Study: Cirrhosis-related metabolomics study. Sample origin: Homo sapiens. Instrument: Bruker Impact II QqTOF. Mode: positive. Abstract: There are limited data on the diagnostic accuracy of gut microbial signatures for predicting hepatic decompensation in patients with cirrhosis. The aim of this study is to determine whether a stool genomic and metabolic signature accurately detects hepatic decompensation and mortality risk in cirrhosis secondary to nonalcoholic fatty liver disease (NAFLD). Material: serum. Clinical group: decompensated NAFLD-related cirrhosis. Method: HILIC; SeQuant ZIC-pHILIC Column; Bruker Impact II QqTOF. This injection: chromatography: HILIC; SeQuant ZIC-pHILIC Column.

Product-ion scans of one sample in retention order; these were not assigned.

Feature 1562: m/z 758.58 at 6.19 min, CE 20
(758.58,10000) (184.08,7783) (185.08,486) (756.56,417)

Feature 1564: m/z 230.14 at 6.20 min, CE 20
(95.09,10000)

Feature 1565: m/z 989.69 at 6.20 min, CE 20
(989.67,10000) (496.35,8853) (497.35,2064) (987.65,1715) (494.34,1340)

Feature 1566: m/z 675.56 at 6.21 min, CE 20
(184.08,10000) (675.55,3997) (673.54,1012)

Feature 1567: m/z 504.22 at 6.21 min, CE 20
(197.09,10000) (293.15,7598) (104.11,5864) (502.30,4553)

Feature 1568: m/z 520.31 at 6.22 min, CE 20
(184.08,10000) (104.11,8071) (520.35,7812) (185.08,459) (86.10,419) (502.34,398) (105.11,355)

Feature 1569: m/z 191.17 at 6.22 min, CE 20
(90.06,10000) (114.06,7217)

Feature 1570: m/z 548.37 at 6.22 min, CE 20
(546.36,10000) (184.08,5244) (104.11,4351) (548.38,1859) (545.35,873)

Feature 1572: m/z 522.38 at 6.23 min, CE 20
(184.08,10000) (104.11,7378) (520.35,4668) (522.36,4004) (185.08,548) (105.11,368) (86.10,318)

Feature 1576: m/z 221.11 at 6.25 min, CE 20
(220.14,10000)

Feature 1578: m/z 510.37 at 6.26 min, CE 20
(104.11,10000) (184.08,9639) (510.36,6470) (508.39,2974) (508.35,1550)

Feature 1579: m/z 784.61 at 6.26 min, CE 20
(184.08,10000) (784.60,6382) (782.58,5063) (185.08,521)

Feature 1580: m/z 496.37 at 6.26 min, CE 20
(184.08,10000) (496.35,9453) (104.11,6621) (185.08,558) (478.34,543) (105.11,365) (494.33,365) (86.10,316)

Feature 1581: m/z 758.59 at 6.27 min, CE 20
(758.58,10000) (184.08,7788) (756.57,646) (185.08,555)

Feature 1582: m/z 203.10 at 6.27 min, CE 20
(102.04,10000) (85.01,9741) (102.06,9517)

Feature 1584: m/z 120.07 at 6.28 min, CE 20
(120.07,10000)

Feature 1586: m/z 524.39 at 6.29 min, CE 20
(524.38,10000) (184.08,9966) (104.11,8159) (522.36,6465) (185.08,748) (506.37,547) (105.11,446) (86.10,423)

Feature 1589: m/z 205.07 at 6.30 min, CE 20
(102.04,10000) (102.06,7803)

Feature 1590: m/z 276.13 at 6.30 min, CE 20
(276.13,10000)

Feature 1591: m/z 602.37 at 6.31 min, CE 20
(373.28,10000) (355.27,6987) (374.29,4028) (409.31,3884)

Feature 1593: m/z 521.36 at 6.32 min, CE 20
(184.08,10000) (104.11,8179) (521.35,1971) (185.08,510) (105.11,359) (86.10,304)

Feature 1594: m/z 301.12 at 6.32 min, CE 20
(255.12,10000) (301.13,5977)

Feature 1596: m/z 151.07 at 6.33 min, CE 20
(151.07,10000) (90.06,8511)

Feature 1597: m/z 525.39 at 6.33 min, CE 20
(184.08,10000) (104.11,8090) (525.38,4915) (523.37,3122) (522.36,1089) (185.08,825) (506.37,724) (105.11,673) (86.10,431)

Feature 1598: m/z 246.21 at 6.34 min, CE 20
(246.21,10000)

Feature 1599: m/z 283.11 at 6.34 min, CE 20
(151.07,10000) (154.07,3035) (112.06,2239) (152.07,990)

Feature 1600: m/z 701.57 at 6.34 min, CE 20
(184.08,10000) (701.57,1960) (185.08,486)

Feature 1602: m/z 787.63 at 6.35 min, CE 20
(184.08,10000) (787.62,5492) (785.60,4847) (784.60,3140) (185.08,990) (414.31,790)

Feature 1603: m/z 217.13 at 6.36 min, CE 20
(112.08,10000) (70.07,8726)

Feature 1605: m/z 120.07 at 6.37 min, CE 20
(120.07,10000)

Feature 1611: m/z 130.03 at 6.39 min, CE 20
(73.07,10000) (90.06,4644) (72.05,4221) (86.10,3896)

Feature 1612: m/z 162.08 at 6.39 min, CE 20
(100.08,10000)

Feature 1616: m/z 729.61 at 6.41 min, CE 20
(184.08,10000) (729.60,2281)

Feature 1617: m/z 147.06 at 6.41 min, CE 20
(87.02,10000)

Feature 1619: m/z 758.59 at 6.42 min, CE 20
(758.58,10000) (184.08,8110) (185.08,489) (756.57,436)

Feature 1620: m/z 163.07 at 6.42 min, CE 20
(100.08,10000)

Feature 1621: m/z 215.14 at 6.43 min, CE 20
(112.08,10000) (70.07,6836)

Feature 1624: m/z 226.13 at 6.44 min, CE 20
(85.03,10000) (95.09,5654) (127.04,4805) (145.06,4700)

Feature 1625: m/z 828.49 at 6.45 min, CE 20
(423.37,10000) (496.35,8232) (599.40,4866)

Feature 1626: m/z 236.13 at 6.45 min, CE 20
(132.09,10000)

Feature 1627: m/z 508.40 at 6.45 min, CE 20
(104.11,10000) (184.08,7373) (508.38,4729) (508.35,2773)

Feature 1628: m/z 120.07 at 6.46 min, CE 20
(120.07,10000) (103.07,2795) (102.06,1848)

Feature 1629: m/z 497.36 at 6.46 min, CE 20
(184.08,10000) (104.11,6641) (497.35,2952) (185.08,604) (478.34,540) (105.11,391) (86.10,380)

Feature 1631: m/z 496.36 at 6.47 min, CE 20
(184.08,10000) (496.35,9663) (104.11,7100) (478.34,619) (185.08,504) (494.33,397) (105.11,390) (86.10,371)

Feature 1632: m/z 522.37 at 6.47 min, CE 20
(184.08,10000) (104.11,7705) (520.35,4866) (522.36,4426) (185.08,542) (86.10,390) (105.11,370) (506.37,309)

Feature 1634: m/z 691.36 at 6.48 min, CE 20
(184.08,10000) (480.29,4255) (689.57,3801) (462.28,3118) (464.30,2317)

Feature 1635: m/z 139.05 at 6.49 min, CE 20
(139.06,10000)

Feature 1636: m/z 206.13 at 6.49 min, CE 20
(206.12,10000) (102.04,7070) (85.01,5796)

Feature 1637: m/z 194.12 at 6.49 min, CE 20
(121.03,10000) (91.06,9814) (94.07,7910)

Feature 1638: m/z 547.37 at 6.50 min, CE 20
(184.08,10000) (104.11,8793) (545.35,6144) (547.37,3913) (544.35,2954) (185.08,1052) (528.35,856)

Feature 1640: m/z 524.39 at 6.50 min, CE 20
(524.38,10000) (184.08,9834) (104.11,8369) (522.36,6162) (185.08,666) (506.37,583) (105.11,483) (504.36,321) (86.10,312)

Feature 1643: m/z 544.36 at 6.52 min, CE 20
(544.35,10000) (104.11,7261) (184.08,7046) (542.34,820) (526.34,442) (86.10,440)

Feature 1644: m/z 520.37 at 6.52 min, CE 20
(184.08,10000) (104.11,8564) (520.35,8208) (185.08,475) (502.34,424) (105.12,405) (86.10,354) (504.35,306)

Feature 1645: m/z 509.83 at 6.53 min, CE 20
(104.11,10000) (184.08,9990)

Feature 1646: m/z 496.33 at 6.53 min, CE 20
(184.08,10000) (496.35,9907) (104.11,6860) (478.34,581) (185.08,536) (105.11,409) (494.33,398) (86.10,343)

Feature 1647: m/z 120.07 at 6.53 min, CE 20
(120.07,10000) (103.07,2396)

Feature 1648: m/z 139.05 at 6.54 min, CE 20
(139.05,10000)

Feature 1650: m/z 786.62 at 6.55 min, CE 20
(184.08,10000) (786.61,8794) (784.60,7363) (783.58,1340) (185.08,686)

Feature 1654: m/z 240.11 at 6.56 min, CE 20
(240.11,10000)

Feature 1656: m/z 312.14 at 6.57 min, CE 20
(180.09,10000) (91.06,1655)
